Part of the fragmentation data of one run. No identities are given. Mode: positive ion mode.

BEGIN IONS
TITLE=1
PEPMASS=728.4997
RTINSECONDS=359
99.072 30
117.093 35
175.132 44
186.124 34
724.975 36
725.503 54
725.537 39
726.012 59
726.521 35
728.495 999
END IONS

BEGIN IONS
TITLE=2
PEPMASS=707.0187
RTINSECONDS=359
115.074 212
117.088 647
137.104 276
175.130 440
204.156 238
233.176 407
365.137 999
703.490 319
704.474 200
705.492 220
END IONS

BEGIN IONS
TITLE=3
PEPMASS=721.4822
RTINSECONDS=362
117.084 110
175.131 344
193.091 87
195.158 92
519.433 90
717.565 96
718.490 99
718.547 142
719.507 181
721.490 999
END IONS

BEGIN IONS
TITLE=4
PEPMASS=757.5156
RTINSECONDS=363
117.088 62
184.074 34
337.101 30
679.463 43
753.523 37
755.402 33
755.543 46
755.573 54
755.603 64
757.517 999
END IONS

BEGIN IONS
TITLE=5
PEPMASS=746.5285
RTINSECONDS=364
117.087 637
157.100 362
186.122 829
215.146 798
233.174 377
244.167 999
273.186 764
302.206 644
389.248 370
621.412 448
END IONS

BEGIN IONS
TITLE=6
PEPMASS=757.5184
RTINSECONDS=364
175.133 23
302.209 18
360.751 18
365.126 20
447.272 23
563.389 19
755.037 34
755.547 91
755.592 30
757.518 999
END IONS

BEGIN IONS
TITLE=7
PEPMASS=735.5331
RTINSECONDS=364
99.077 320
108.082 595
115.073 478
117.089 452
137.104 352
166.126 629
175.132 999
204.153 722
233.174 823
320.239 279
END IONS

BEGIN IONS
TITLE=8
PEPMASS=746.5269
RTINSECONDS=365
117.088 437
157.103 411
175.133 500
185.115 560
186.124 999
215.146 674
244.166 439
273.188 460
505.333 480
621.418 429
END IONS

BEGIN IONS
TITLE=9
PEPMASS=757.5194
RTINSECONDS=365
108.083 27
137.105 16
175.129 19
186.121 14
754.003 14
754.481 17
755.044 39
755.529 30
755.601 30
757.518 999
END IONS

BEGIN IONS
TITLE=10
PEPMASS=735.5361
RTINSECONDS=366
99.077 338
108.082 540
117.088 718
137.106 353
157.121 340
175.131 992
204.155 396
233.174 999
262.194 365
291.219 503
END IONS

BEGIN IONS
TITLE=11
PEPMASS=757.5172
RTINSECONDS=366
117.088 44
137.104 25
175.133 48
233.172 36
337.103 47
505.328 24
755.039 35
755.518 35
755.562 39
757.518 999
END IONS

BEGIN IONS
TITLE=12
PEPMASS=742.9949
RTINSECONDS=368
117.089 306
175.130 141
186.123 183
244.167 211
273.191 165
429.379 154
621.422 106
739.517 106
741.487 196
742.993 999
END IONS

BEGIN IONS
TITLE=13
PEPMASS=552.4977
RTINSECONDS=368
108.080 75
147.115 102
277.219 84
278.220 82
295.227 82
299.302 96
471.377 218
550.417 143
550.630 999
552.495 135
END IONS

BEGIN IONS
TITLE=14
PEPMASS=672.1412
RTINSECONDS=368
108.082 299
117.088 209
175.132 332
233.172 260
423.356 180
505.325 195
507.414 258
668.458 359
669.524 999
670.516 380
END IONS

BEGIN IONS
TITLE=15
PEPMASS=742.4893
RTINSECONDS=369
175.134 180
215.144 165
233.178 123
299.065 153
302.209 115
355.067 158
389.262 146
739.558 216
740.518 103
742.494 999
END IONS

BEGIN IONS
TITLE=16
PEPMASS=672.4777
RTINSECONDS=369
108.079 260
157.095 160
157.119 185
175.131 307
195.001 155
273.185 282
339.229 297
668.791 172
669.527 999
670.522 914
END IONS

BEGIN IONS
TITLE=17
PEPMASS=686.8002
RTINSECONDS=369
87.040 152
115.074 152
117.095 110
175.131 166
247.830 136
273.705 128
683.539 272
684.549 123
684.621 107
686.798 999
END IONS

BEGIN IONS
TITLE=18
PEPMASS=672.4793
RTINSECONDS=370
115.073 230
117.087 460
137.106 342
175.132 403
195.148 305
233.172 293
339.230 309
507.413 315
669.527 999
670.527 635
END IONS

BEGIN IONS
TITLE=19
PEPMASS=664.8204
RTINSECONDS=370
108.081 302
117.088 999
137.104 404
157.124 395
166.125 388
175.134 407
233.171 369
325.200 286
423.364 442
662.455 302
END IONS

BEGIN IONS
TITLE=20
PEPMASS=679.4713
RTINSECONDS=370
228.815 64
247.831 61
337.106 482
338.109 80
365.136 999
366.140 245
438.791 56
467.306 66
677.495 107
679.472 74
END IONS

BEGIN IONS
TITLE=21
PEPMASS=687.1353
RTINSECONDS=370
185.114 108
199.129 73
683.549 90
683.585 78
684.497 76
684.558 86
685.367 73
685.436 186
685.529 160
687.133 999
END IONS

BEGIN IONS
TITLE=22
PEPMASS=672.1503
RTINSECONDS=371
87.041 142
108.082 365
117.087 167
137.105 267
166.128 185
175.132 309
233.173 178
447.297 150
669.524 999
670.527 605
END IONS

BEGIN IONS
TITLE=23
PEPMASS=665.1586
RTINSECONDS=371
87.042 344
108.084 528
117.088 402
137.104 323
166.128 350
175.132 999
204.155 245
233.173 294
339.230 247
663.463 468
END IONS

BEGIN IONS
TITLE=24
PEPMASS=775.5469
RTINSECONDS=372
117.087 683
157.120 391
175.132 426
186.123 611
215.145 999
244.165 909
302.208 840
331.224 446
447.300 553
679.460 397
END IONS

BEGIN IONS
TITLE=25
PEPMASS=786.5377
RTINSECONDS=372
117.088 37
365.135 88
783.545 190
783.636 36
783.866 180
784.046 42
784.205 122
784.567 85
784.881 53
786.535 999
END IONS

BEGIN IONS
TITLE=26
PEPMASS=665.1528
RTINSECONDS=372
99.075 241
108.083 386
117.089 999
173.119 249
175.130 616
233.174 353
291.217 308
551.333 235
661.454 249
663.458 255
END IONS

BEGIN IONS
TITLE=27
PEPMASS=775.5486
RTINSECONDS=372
115.073 358
117.090 330
186.124 535
215.145 999
233.173 361
244.166 563
273.187 709
302.208 394
505.339 316
563.383 301
END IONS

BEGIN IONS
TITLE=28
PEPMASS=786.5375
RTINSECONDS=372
175.141 27
215.144 43
365.140 108
782.604 34
783.541 101
783.871 185
784.061 41
784.208 117
784.545 74
786.540 999
END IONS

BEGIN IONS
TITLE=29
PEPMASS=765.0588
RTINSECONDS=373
101.093 334
115.072 389
117.087 999
137.105 673
159.135 322
166.127 557
175.131 743
204.153 456
233.174 913
262.196 400
END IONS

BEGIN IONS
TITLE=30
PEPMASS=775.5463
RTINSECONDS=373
115.072 498
117.087 809
175.132 522
186.122 999
215.144 762
233.175 459
244.167 877
273.187 733
447.291 493
621.423 434
END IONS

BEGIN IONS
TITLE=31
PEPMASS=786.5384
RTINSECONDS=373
157.100 27
244.163 39
365.132 45
783.544 63
783.870 113
784.062 45
784.202 43
784.548 66
785.031 32
786.538 999
END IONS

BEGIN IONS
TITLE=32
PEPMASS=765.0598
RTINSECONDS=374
101.093 237
108.082 519
115.073 563
117.089 915
166.127 490
175.131 851
204.154 487
233.174 999
262.197 280
483.348 246
END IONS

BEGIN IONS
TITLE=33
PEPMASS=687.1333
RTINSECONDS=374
117.085 63
175.131 66
195.150 64
233.174 59
409.260 59
554.873 47
666.636 90
685.429 69
685.496 69
687.141 999
END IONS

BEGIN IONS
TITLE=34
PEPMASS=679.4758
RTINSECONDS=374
117.087 163
247.829 151
337.105 583
365.139 999
366.140 236
409.766 106
438.294 99
467.805 110
496.835 99
677.124 101
END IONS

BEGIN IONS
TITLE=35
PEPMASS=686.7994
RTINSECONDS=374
108.083 46
117.089 175
137.101 49
157.122 47
175.134 100
186.125 47
305.872 54
380.751 50
389.249 58
686.801 999
END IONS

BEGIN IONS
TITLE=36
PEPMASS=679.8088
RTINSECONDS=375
99.077 158
157.103 146
175.133 114
267.182 178
337.106 482
338.111 147
365.137 999
366.144 300
467.310 125
496.335 121
END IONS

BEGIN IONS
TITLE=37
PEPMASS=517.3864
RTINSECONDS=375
117.087 107
135.084 91
173.082 132
186.124 115
233.120 491
237.146 102
347.178 96
515.354 99
515.397 148
517.386 999
END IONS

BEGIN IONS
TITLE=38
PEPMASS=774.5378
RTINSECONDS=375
117.087 999
186.122 978
215.144 637
244.166 560
273.187 804
389.252 655
447.294 673
679.466 566
771.520 972
772.015 775
END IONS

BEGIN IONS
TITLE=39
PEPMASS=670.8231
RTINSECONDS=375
99.076 522
108.082 850
115.075 368
117.086 904
137.106 788
166.128 438
175.133 999
215.146 730
233.174 496
563.376 500
END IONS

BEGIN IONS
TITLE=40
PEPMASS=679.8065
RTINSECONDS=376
186.125 151
247.830 236
337.104 490
338.108 179
365.136 999
366.139 224
389.254 118
409.267 118
467.305 191
467.810 122
END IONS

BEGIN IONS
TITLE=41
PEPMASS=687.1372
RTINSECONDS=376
108.079 63
115.071 52
117.086 136
175.131 83
194.107 62
233.182 88
273.184 60
666.629 66
685.436 94
687.136 999
END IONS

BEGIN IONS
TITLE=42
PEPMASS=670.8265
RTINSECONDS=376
115.071 538
117.088 999
137.105 880
166.124 500
175.131 817
195.147 461
233.172 482
427.300 479
447.298 664
621.411 465
END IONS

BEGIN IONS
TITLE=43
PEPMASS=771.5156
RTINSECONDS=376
117.091 302
157.101 271
175.130 480
186.123 596
215.144 281
273.188 317
302.206 277
447.299 359
769.672 619
771.518 999
END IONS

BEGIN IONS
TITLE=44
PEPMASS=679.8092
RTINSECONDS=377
117.088 191
186.121 142
247.834 144
305.874 140
337.105 486
365.136 999
366.141 174
409.265 150
438.287 144
677.455 159
END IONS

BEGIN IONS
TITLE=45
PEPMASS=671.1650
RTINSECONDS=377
108.082 756
115.071 513
117.088 704
137.106 505
166.127 420
175.131 817
195.148 487
215.147 550
563.381 411
669.521 999
END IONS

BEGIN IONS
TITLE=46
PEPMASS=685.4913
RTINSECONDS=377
137.103 999
175.111 395
175.134 453
302.209 487
325.214 856
367.141 428
505.335 504
683.484 428
683.543 957
685.482 529
END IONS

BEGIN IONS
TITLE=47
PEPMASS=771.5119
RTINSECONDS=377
99.077 304
117.088 200
175.135 278
186.122 319
215.143 380
244.164 339
389.255 202
563.371 235
769.669 560
771.512 999
END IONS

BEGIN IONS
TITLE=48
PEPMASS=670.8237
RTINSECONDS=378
108.083 894
115.071 452
117.088 973
137.104 719
166.127 777
175.132 999
195.147 471
195.805 417
215.151 517
233.175 764
END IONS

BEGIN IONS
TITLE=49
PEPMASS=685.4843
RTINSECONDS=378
117.088 681
137.101 523
166.126 803
175.133 775
247.831 710
325.222 467
367.271 486
525.347 999
683.489 607
683.534 514
END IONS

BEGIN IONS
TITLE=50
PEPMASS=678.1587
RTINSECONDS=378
215.146 122
247.830 126
337.102 496
365.139 999
366.140 202
380.750 118
438.287 127
447.287 117
467.307 136
496.331 190
END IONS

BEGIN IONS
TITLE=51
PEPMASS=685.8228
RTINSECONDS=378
117.087 999
157.122 439
166.126 439
175.133 667
233.138 345
233.172 533
441.312 264
682.612 269
683.499 305
683.537 417
END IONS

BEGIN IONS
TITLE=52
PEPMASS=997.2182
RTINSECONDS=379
115.072 488
117.086 999
157.124 294
159.135 330
175.133 485
195.147 288
204.154 488
233.175 472
291.216 757
320.242 304
END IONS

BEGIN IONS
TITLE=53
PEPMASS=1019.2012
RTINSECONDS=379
175.131 37
206.140 46
371.241 30
679.448 64
795.548 25
1015.759 80
1016.224 104
1016.738 80
1017.237 28
1019.206 999
END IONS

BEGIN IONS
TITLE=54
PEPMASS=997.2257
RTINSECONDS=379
108.084 305
115.075 310
117.086 712
157.119 259
159.135 259
166.127 488
175.131 999
204.155 267
233.176 607
262.194 318
END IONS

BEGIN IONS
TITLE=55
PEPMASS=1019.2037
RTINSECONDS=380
75.038 21
157.114 22
175.132 38
331.237 23
372.266 23
505.341 26
1016.235 157
1016.733 86
1017.225 43
1019.205 999
END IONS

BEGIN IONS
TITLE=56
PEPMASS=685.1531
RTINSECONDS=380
99.077 496
108.082 517
117.086 999
166.128 517
175.134 992
233.172 496
247.835 468
325.219 545
683.588 432
685.146 503
END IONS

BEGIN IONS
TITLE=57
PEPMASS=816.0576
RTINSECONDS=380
101.093 122
239.087 136
337.106 117
652.585 198
653.581 120
798.178 117
812.546 139
812.611 128
814.554 518
816.056 999
END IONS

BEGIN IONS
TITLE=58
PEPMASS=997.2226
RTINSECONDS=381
99.075 318
115.071 574
117.087 999
137.106 527
157.119 327
159.137 308
175.131 882
233.173 871
291.219 397
349.259 446
END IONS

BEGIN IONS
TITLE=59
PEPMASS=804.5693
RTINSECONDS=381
157.121 626
175.135 729
186.123 999
215.144 729
244.166 615
273.187 733
302.209 560
331.229 512
505.336 695
621.416 519
END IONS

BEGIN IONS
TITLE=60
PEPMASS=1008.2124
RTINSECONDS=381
117.089 999
175.131 698
186.122 508
215.146 525
233.172 529
244.167 722
273.190 536
302.207 591
737.500 705
795.539 498
END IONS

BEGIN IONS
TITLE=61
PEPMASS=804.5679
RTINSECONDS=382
117.091 545
175.131 574
186.125 890
215.143 778
244.167 617
273.187 999
302.209 637
447.288 562
505.330 548
679.464 502
END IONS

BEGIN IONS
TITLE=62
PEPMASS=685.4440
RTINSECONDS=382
117.088 153
137.105 131
157.103 129
175.131 161
232.118 147
233.172 155
287.194 203
496.333 147
679.467 147
685.437 999
END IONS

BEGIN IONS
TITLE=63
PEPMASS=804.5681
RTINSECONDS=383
117.088 999
157.120 500
175.131 819
186.121 921
215.144 863
244.165 968
273.190 996
302.210 796
331.230 481
801.552 450
END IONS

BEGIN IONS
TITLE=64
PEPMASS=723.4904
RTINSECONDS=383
439.206 125
495.264 211
551.328 325
607.388 487
608.394 138
663.454 999
664.457 494
665.466 106
685.436 330
686.440 95
END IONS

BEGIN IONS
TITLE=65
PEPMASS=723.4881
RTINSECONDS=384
495.266 226
551.328 311
552.328 138
607.390 543
608.395 193
663.453 999
664.456 475
665.464 86
685.436 309
686.437 104
END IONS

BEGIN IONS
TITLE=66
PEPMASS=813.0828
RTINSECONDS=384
81.026 304
117.088 339
175.129 299
273.178 361
389.267 260
447.302 343
563.384 242
621.421 330
653.587 330
813.089 999
END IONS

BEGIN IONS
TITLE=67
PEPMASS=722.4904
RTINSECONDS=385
439.205 104
495.267 250
551.328 258
552.336 112
607.392 495
608.394 221
663.454 999
664.456 523
665.462 79
685.435 170
END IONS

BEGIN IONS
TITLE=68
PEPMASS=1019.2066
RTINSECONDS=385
215.149 17
355.284 21
447.819 21
621.425 27
680.469 19
795.537 18
1016.221 55
1016.739 71
1017.222 73
1019.209 999
END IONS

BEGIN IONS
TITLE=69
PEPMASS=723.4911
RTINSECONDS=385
439.204 67
495.266 168
551.330 220
552.333 81
607.394 337
608.396 117
663.454 999
664.458 433
665.463 102
685.437 192
END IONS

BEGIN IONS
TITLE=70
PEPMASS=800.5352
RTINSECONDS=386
117.088 401
175.131 490
186.126 437
215.145 465
244.168 542
273.184 354
302.208 321
331.232 415
621.418 382
800.533 999
END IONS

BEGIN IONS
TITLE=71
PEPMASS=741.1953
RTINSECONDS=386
239.095 193
299.058 999
300.056 244
359.027 488
380.744 247
415.038 221
429.086 369
503.103 340
504.112 201
687.137 238
END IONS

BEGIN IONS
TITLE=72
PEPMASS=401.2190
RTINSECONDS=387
115.963 136
147.110 146
163.074 172
299.171 111
344.657 111
352.678 999
353.681 257
368.002 103
399.248 161
399.309 336
END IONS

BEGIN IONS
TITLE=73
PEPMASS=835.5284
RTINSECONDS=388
101.095 134
173.079 999
175.133 175
235.163 199
272.183 155
273.193 205
445.278 140
448.297 131
525.355 143
796.541 131
END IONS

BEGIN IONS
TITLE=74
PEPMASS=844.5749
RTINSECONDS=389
166.121 118
175.130 155
337.105 138
682.630 168
683.641 188
841.572 360
841.917 313
842.255 367
842.562 198
844.584 999
END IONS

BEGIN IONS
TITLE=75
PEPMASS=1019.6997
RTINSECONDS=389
81.026 43
273.183 50
505.330 68
563.375 51
1016.224 51
1016.724 109
1016.772 121
1017.228 114
1017.738 43
1019.710 999
END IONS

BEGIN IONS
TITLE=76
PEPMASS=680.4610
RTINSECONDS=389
157.106 150
247.831 128
267.182 129
337.109 263
365.136 999
366.142 155
409.273 123
438.284 222
467.312 177
505.335 131
END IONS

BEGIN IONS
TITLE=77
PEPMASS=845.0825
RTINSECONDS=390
117.096 61
175.134 61
273.189 107
841.578 127
841.932 77
842.100 66
842.245 77
843.075 93
843.576 480
845.082 999
END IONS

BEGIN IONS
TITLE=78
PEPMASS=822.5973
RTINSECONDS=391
99.082 181
108.082 233
115.072 248
117.085 289
137.106 309
175.133 999
204.152 194
233.173 470
262.197 406
291.213 166
END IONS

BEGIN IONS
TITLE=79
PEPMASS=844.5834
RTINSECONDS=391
173.114 43
366.137 45
499.341 40
621.421 41
795.533 57
841.603 84
842.107 78
842.257 71
842.596 79
844.581 999
END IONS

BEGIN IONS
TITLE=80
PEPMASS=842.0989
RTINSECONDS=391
117.090 999
159.135 370
243.121 361
273.183 611
414.935 379
448.305 352
838.698 342
839.618 491
839.653 472
842.105 916
END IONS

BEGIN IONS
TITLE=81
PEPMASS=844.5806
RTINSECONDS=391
117.088 91
679.452 31
841.097 27
841.588 73
841.677 30
841.905 36
842.112 58
842.259 28
842.609 45
844.578 999
END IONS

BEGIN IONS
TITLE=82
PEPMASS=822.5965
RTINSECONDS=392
108.083 650
115.072 451
117.086 854
157.120 548
166.126 456
175.132 920
204.153 387
233.176 999
262.199 441
291.219 372
END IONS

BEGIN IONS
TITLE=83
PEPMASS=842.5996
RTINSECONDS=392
115.068 359
206.141 346
291.216 446
505.327 273
506.342 326
679.467 466
738.542 273
839.635 533
840.656 340
842.594 999
END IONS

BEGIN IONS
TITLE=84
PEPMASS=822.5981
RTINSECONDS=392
108.082 455
115.071 340
117.088 701
157.121 266
175.131 999
204.153 457
233.173 618
262.193 530
291.213 420
349.260 272
END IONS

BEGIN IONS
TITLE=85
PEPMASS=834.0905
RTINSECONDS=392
117.087 930
175.133 551
186.123 620
215.145 795
244.165 569
273.185 999
447.296 593
505.332 759
563.384 593
621.418 704
END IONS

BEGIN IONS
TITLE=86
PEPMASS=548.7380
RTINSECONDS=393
100.108 282
108.084 676
117.090 919
118.091 282
137.105 333
157.122 343
166.106 434
175.130 999
337.108 777
487.889 333
END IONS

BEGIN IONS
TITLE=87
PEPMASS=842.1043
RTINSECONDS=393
157.122 488
175.133 999
387.233 480
389.255 661
505.343 417
621.414 519
679.459 433
838.732 385
839.573 448
842.109 991
END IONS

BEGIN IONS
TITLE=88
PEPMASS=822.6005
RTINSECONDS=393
99.076 355
115.073 360
117.088 999
137.104 338
166.126 322
175.134 661
204.153 411
233.175 685
262.197 574
291.219 546
END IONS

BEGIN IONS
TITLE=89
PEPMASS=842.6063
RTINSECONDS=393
117.088 570
175.132 416
186.122 551
215.149 410
244.165 461
389.267 538
505.343 467
621.423 448
833.588 487
842.596 999
END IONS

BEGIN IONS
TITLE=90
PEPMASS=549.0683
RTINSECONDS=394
108.081 896
115.071 595
117.089 999
175.132 824
233.179 690
262.251 714
291.217 317
494.008 380
534.473 436
547.412 301
END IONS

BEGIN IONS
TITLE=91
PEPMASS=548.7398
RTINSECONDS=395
108.086 604
115.072 453
117.087 949
137.107 730
175.132 764
233.177 714
262.253 999
337.103 437
534.495 655
545.414 487
END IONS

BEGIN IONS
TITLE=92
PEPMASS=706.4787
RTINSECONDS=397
108.081 59
175.133 59
272.176 91
337.201 67
365.139 999
366.150 97
438.297 79
448.713 65
704.528 71
706.485 438
END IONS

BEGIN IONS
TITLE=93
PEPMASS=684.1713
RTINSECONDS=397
99.076 358
108.083 999
115.072 488
117.088 632
137.103 441
175.129 953
233.181 543
337.114 307
366.141 558
367.141 302
END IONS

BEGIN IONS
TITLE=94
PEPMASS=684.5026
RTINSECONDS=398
99.074 196
115.071 330
117.089 999
137.102 392
157.123 280
166.127 320
175.131 803
233.174 621
366.131 222
483.340 236
END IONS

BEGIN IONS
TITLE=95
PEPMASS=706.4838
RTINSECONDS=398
108.084 169
115.068 70
132.102 83
227.813 67
261.130 78
273.189 69
365.138 999
366.144 217
704.354 83
706.484 567
END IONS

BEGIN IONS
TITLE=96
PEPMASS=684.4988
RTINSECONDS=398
99.076 277
108.082 999
117.087 850
137.105 355
157.117 256
166.129 256
175.130 863
233.173 545
291.217 314
366.138 330
END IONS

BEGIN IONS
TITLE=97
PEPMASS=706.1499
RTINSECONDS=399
115.069 87
117.088 88
157.133 75
233.175 138
261.132 90
365.134 999
366.139 242
389.218 81
447.313 88
706.151 647
END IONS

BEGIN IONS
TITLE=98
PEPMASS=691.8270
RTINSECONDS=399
87.038 233
99.078 218
115.072 269
117.088 999
137.103 317
157.120 212
166.125 313
175.133 423
224.169 307
273.187 309
END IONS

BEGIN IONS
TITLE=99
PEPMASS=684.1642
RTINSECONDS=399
99.074 179
108.083 677
115.072 304
117.087 999
137.105 322
175.132 879
195.148 160
233.173 399
365.132 165
425.318 162
END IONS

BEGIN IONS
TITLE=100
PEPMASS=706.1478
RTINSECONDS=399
101.090 96
117.089 98
137.104 138
157.118 94
365.137 999
366.138 188
383.279 111
438.284 153
703.510 96
706.151 664
END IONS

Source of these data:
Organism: Homo sapiens
Instrument: maXis
Sample: material: skin; clinical group: healthy
Data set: DrugMetabolism
Tags: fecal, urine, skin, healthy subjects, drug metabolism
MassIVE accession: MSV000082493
